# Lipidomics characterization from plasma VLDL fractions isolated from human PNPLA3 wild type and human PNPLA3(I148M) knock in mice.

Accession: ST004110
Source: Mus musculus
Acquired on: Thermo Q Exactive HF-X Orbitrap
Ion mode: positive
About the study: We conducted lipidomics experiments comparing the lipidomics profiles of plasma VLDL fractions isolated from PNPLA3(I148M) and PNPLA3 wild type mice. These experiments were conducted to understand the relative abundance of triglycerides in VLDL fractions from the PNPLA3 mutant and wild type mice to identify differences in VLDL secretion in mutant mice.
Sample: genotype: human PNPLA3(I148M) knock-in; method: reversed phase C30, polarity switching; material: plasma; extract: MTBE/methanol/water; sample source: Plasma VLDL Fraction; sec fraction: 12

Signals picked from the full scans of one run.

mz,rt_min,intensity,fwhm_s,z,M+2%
396.199,25.40,2.9e5,3,-,-
263.161,25.40,2.8e5,11,-,-
309.239,25.40,2.8e5,21,-,-
459.231,25.40,2.7e5,3,-,-
366.188,25.40,2.7e5,7,-,-
340.932,25.40,2.7e5,7,-,-
266.161,25.40,2.6e5,10,-,-
305.197,25.40,2.5e5,9,-,-
421.231,25.40,2.4e5,6,-,-
265.132,25.40,2.4e5,10,-,-
317.244,25.40,2.3e5,8,-,-
277.177,25.40,2.2e5,14,-,-
366.225,25.40,2.0e5,8,-,-
250.202,25.40,1.9e5,10,-,-
205.075,25.41,3.6e5,9,-,-
289.116,25.41,3.6e5,28,-,-
352.209,25.41,3.5e5,9,-,-
242.172,25.41,3.4e5,8,-,-
216.146,25.41,3.3e5,28,-,-
273.085,25.41,3.1e5,8,-,-
381.236,25.41,3.0e5,5,-,-
437.225,25.41,3.0e5,6,-,-
230.186,25.41,2.9e5,12,-,-
251.161,25.41,2.7e5,27,-,-
349.198,25.41,2.6e5,11,-,-
320.183,25.41,2.5e5,10,-,-
245.107,25.41,2.2e5,36,-,-
256.140,25.41,2.1e5,11,-,-
285.192,25.41,1.9e5,31,-,-
403.318,25.43,3.2e5,16,-,-
322.198,25.43,3.0e5,11,-,-
243.019,25.43,2.6e5,16,-,-
281.208,25.43,2.4e5,15,-,-
259.070,25.43,2.2e5,5,-,-
392.994,25.43,2.1e5,8,-,-
271.213,25.43,1.8e5,11,-,-
341.230,25.45,2.4e5,48,-,-
247.176,25.45,1.5e5,16,-,-
234.135,25.46,3.1e5,17,-,-
299.208,25.46,2.1e5,13,-,-
283.151,25.46,1.1e5,22,-,-
291.167,25.46,1.1e5,10,-,-
573.900,25.47,3.3e5,6,-,-
273.192,25.47,3.2e5,19,-,-
305.244,25.47,2.8e5,15,-,-
217.166,25.47,2.4e5,25,-,-
254.197,25.47,2.2e5,17,-,-
204.088,25.47,1.6e5,11,-,-
268.014,25.47,1.5e5,7,-,-
337.271,25.47,1.5e5,4,-,-
349.271,25.49,3.1e5,9,-,-
268.213,25.49,1.9e5,11,-,-
384.286,25.49,1.7e5,11,-,-
275.186,25.49,1.6e5,18,-,-
329.206,25.49,1.6e5,10,-,-
222.179,25.49,1.5e5,9,-,-
268.221,25.49,1.4e5,12,-,-
259.187,25.50,3.3e5,14,-,-
240.182,25.50,3.0e5,27,-,-
201.171,25.50,2.7e5,31,-,-
289.202,25.50,2.1e5,12,-,-
321.178,25.50,2.0e5,13,-,-
381.260,25.50,1.6e5,10,-,-
231.181,25.50,1.6e5,11,-,-
294.228,25.50,1.5e5,11,-,-
248.135,25.50,1.4e5,5,-,-
325.234,25.52,2.5e5,25,-,-
360.158,25.52,2.2e5,12,-,-
257.090,25.52,1.9e5,26,-,-
277.128,25.52,1.4e5,15,-,-
224.114,25.52,1.2e5,15,-,-
261.146,25.52,1.2e5,8,-,-
305.233,25.53,1.8e5,12,-,-
383.251,25.53,1.7e5,12,-,-
208.155,25.53,1.3e5,26,-,-
363.188,25.53,1.1e5,7,-,-
288.178,25.55,3.8e5,16,-,-
291.218,25.55,3.0e5,23,-,-
230.161,25.55,2.4e5,14,-,-
314.193,25.55,2.0e5,15,-,-
349.173,25.55,1.5e5,9,-,-
333.276,25.55,1.4e5,26,-,-
353.204,25.55,1.2e5,15,-,-
262.191,25.55,1.1e5,6,-,-
275.161,25.56,3.8e5,25,-,-
246.175,25.56,3.2e5,15,-,-
359.215,25.58,2.3e5,14,-,-
225.232,25.58,1.8e5,14,-,-
312.178,25.58,1.1e5,13,-,-
225.195,25.59,1.7e5,16,-,-
260.183,25.59,1.6e5,17,-,-
272.183,25.59,1.5e5,16,-,-
310.198,25.59,1.2e5,15,-,-
303.132,25.59,9.6e4,16,-,-
301.198,25.61,2.5e5,23,-,-
225.188,25.61,1.9e5,15,-,-
223.130,25.61,1.5e5,16,-,-
244.086,25.61,1.2e5,18,-,-
296.191,25.61,1.1e5,21,-,-
266.124,25.61,1.1e5,5,-,-
